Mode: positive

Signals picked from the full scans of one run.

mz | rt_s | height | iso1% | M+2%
100.016 | 5 | 8.3e0 | - | -
140.961 | 8 | 2.8e1 | - | -
408.810 | 10 | 7.0e0 | - | -
186.002 | 11 | 1.4e1 | - | -
108.968 | 11 | 1.0e1 | - | -
261.866 | 12 | 8.1e0 | - | -
388.865 | 12 | 3.0e0 | - | -
138.986 | 13 | 1.4e1 | - | -
146.965 | 13 | 1.3e1 | - | -
159.982 | 13 | 7.5e0 | - | -
294.900 | 13 | 5.1e0 | - | -
125.973 | 14 | 1.9e1 | - | -
250.882 | 14 | 1.2e1 | - | -
133.986 | 14 | 9.1e0 | - | -
135.979 | 14 | 7.4e0 | - | -
401.754 | 15 | 7.1e0 | - | -
144.972 | 16 | 1.9e1 | - | -
110.983 | 17 | 1.1e1 | - | -
272.902 | 18 | 1.1e1 | - | -
221.104 | 18 | 9.1e0 | - | -
102.975 | 19 | 9.1e0 | - | -
306.893 | 20 | 1.1e1 | - | -
380.864 | 20 | 1.0e1 | - | -
493.827 | 20 | 6.1e0 | - | -
156.981 | 21 | 1.0e1 | - | -
297.100 | 22 | 3.1e1 | - | -
144.978 | 22 | 1.9e1 | - | -
146.968 | 22 | 1.5e1 | - | -
138.982 | 23 | 2.0e1 | - | -
179.079 | 23 | 6.1e0 | - | -
113.946 | 24 | 1.3e1 | - | -
195.931 | 24 | 6.1e0 | - | -
265.909 | 25 | 5.1e0 | - | -
125.975 | 27 | 2.2e1 | - | -
221.099 | 27 | 1.2e1 | - | -
135.982 | 27 | 6.1e0 | - | -
113.971 | 28 | 1.9e1 | - | -
147.963 | 29 | 2.8e1 | - | -
179.006 | 29 | 9.1e0 | - | -
297.105 | 30 | 2.9e1 | - | -
223.075 | 30 | 1.6e1 | - | -
339.831 | 30 | 5.1e0 | - | -
103.970 | 31 | 1.9e1 | - | -
434.772 | 31 | 4.1e0 | - | -
140.966 | 32 | 1.7e1 | - | -
401.755 | 32 | 4.1e0 | - | -
182.971 | 33 | 2.8e1 | - | -
301.864 | 33 | 7.1e0 | - | -
564.698 | 33 | 4.1e0 | - | -
407.772 | 35 | 1.1e1 | - | -
245.886 | 35 | 3.0e0 | - | -
138.985 | 36 | 2.1e1 | - | -
109.978 | 36 | 5.1e0 | - | -
260.892 | 37 | 1.3e1 | - | -
303.891 | 37 | 9.2e0 | - | -
140.961 | 38 | 2.2e1 | - | -
114.968 | 40 | 2.9e1 | - | -
130.976 | 40 | 1.7e1 | - | -
127.047 | 58 | 3.1e1 | - | -
476.190 | 59 | 3.2e1 | - | -
471.122 | 62 | 2.3e1 | - | -
235.021 | 64 | 2.9e1 | - | -
495.010 | 64 | 2.8e1 | - | -
399.173 | 64 | 2.1e1 | - | -
353.018 | 64 | 1.6e1 | - | -
356.068 | 64 | 1.4e1 | - | -
298.115 | 66 | 3.1e1 | - | -
427.119 | 66 | 2.4e1 | - | -
116.045 | 66 | 9.2e0 | - | -
143.044 | 67 | 2.9e1 | - | -
129.025 | 67 | 1.7e1 | - | -
198.053 | 67 | 1.2e1 | - | -
367.001 | 68 | 2.7e1 | - | -
429.038 | 68 | 2.6e1 | - | -
236.018 | 68 | 1.3e1 | - | -
542.916 | 68 | 1.1e1 | - | -
492.000 | 69 | 2.2e1 | - | -
334.980 | 69 | 2.1e1 | - | -
390.006 | 69 | 2.0e1 | - | -
414.046 | 69 | 1.3e1 | - | -
582.937 | 69 | 7.2e0 | - | -
338.990 | 70 | 2.4e1 | - | -
496.998 | 70 | 2.4e1 | - | -
189.975 | 70 | 1.5e1 | - | -
308.991 | 71 | 3.1e1 | - | -
715.069 | 71 | 9.5e0 | - | -
169.987 | 72 | 2.6e1 | - | -
115.969 | 72 | 1.8e1 | - | -
455.022 | 72 | 1.6e1 | - | -
430.012 | 73 | 1.3e1 | - | -
199.010 | 73 | 9.1e0 | - | -
264.975 | 74 | 1.5e1 | - | -
278.988 | 74 | 1.2e1 | - | -
259.979 | 75 | 1.1e1 | - | -
309.000 | 77 | 3.3e1 | - | -
154.979 | 77 | 1.5e1 | - | -
510.127 | 77 | 8.1e0 | - | -
310.984 | 78 | 1.9e1 | - | -
612.935 | 78 | 1.2e1 | - | -
141.969 | 79 | 2.9e1 | - | -
139.997 | 79 | 2.1e1 | - | -
271.996 | 79 | 1.5e1 | - | -
211.963 | 79 | 9.1e0 | - | -
327.010 | 80 | 3.1e1 | - | -
158.971 | 80 | 2.8e1 | - | -
251.090 | 80 | 2.7e1 | - | -
394.119 | 80 | 2.6e1 | - | -
128.039 | 80 | 1.0e1 | - | -
298.111 | 81 | 1.5e1 | - | -
701.061 | 82 | 2.8e1 | - | -
716.071 | 82 | 2.6e1 | - | -
281.071 | 82 | 2.3e1 | - | -
734.076 | 83 | 3.3e1 | - | -
719.056 | 83 | 2.0e1 | - | -
698.060 | 83 | 1.5e1 | - | -
377.076 | 83 | 1.2e1 | - | -
185.998 | 83 | 1.1e1 | - | -
349.001 | 83 | 1.0e1 | - | -
127.043 | 83 | 7.4e0 | - | -
473.031 | 84 | 2.9e1 | - | -
117.969 | 84 | 1.4e1 | - | -
570.027 | 84 | 1.1e1 | - | -
115.973 | 85 | 3.3e1 | - | -
281.067 | 85 | 2.4e1 | - | -
466.017 | 85 | 2.2e1 | - | -
201.974 | 85 | 1.8e1 | - | -
186.998 | 85 | 1.6e1 | - | -
442.147 | 85 | 1.6e1 | - | -
453.024 | 86 | 1.9e1 | - | -
141.972 | 87 | 2.7e1 | - | -
395.010 | 87 | 1.9e1 | - | -
343.020 | 87 | 1.9e1 | - | -
425.005 | 87 | 9.1e0 | - | -
104.059 | 88 | 2.9e1 | - | -
439.008 | 88 | 1.4e1 | - | -
642.055 | 89 | 2.3e1 | - | -
366.114 | 90 | 2.6e1 | - | -
270.116 | 91 | 2.8e1 | - | -
587.137 | 92 | 3.4e1 | - | -
444.020 | 92 | 3.0e1 | - | -
424.130 | 92 | 2.6e1 | - | -
398.081 | 93 | 2.5e1 | - | -
769.010 | 93 | 2.4e1 | - | -
469.995 | 93 | 2.3e1 | - | -
464.003 | 95 | 2.6e1 | - | -
639.065 | 95 | 1.8e1 | - | -
453.047 | 95 | 1.4e1 | - | -
458.028 | 96 | 2.9e1 | - | -
293.014 | 96 | 2.2e1 | - | -
145.061 | 96 | 2.2e1 | - | -
416.037 | 97 | 2.2e1 | - | -
294.998 | 98 | 1.6e1 | - | -
397.020 | 100 | 2.6e1 | - | -
394.030 | 100 | 2.4e1 | - | -
147.081 | 100 | 1.8e1 | - | -
117.965 | 100 | 1.2e1 | - | -
139.998 | 101 | 2.5e1 | - | -
408.021 | 101 | 1.6e1 | - | -
154.975 | 101 | 1.2e1 | - | -
700.047 | 101 | 9.1e0 | - | -
102.063 | 101 | 5.6e0 | - | -
259.003 | 102 | 3.4e1 | - | -
257.999 | 102 | 3.3e1 | - | -
143.040 | 102 | 1.3e1 | - | -
429.040 | 102 | 7.1e0 | - | -
219.971 | 102 | 6.1e0 | - | -
285.958 | 103 | 2.0e1 | - | -
233.988 | 103 | 2.0e1 | - | -
117.026 | 103 | 1.2e1 | - | -
169.984 | 104 | 3.1e1 | - | -
157.025 | 104 | 1.6e1 | - | -
125.977 | 104 | 1.5e1 | - | -
221.086 | 104 | 1.4e1 | - | -
171.979 | 104 | 1.4e1 | - | -
279.046 | 104 | 1.3e1 | - | -
245.100 | 104 | 1.1e1 | - | -
211.981 | 105 | 3.1e1 | - | -
516.931 | 105 | 1.3e1 | - | -
299.094 | 105 | 1.0e1 | - | -
113.977 | 105 | 8.8e0 | - | -
186.992 | 106 | 3.0e1 | - | -
147.957 | 106 | 1.9e1 | - | -
375.995 | 106 | 1.1e1 | - | -
114.967 | 107 | 1.8e1 | - | -
272.891 | 107 | 9.1e0 | - | -
281.071 | 108 | 2.4e1 | - | -
142.998 | 108 | 2.2e1 | - | -
147.962 | 108 | 1.5e1 | - | -
115.048 | 108 | 1.4e1 | - | -
143.001 | 109 | 2.5e1 | - | -
442.140 | 109 | 2.1e1 | - | -
160.122 | 109 | 1.5e1 | - | -
182.973 | 110 | 1.9e1 | - | -
168.521 | 110 | 1.0e1 | - | -
497.994 | 111 | 1.4e1 | - | -
128.042 | 111 | 1.2e1 | - | -
130.974 | 112 | 1.2e1 | - | -
104.111 | 113 | 1.0e1 | - | -
101.517 | 114 | 1.0e1 | - | -
241.173 | 115 | 2.7e1 | - | -
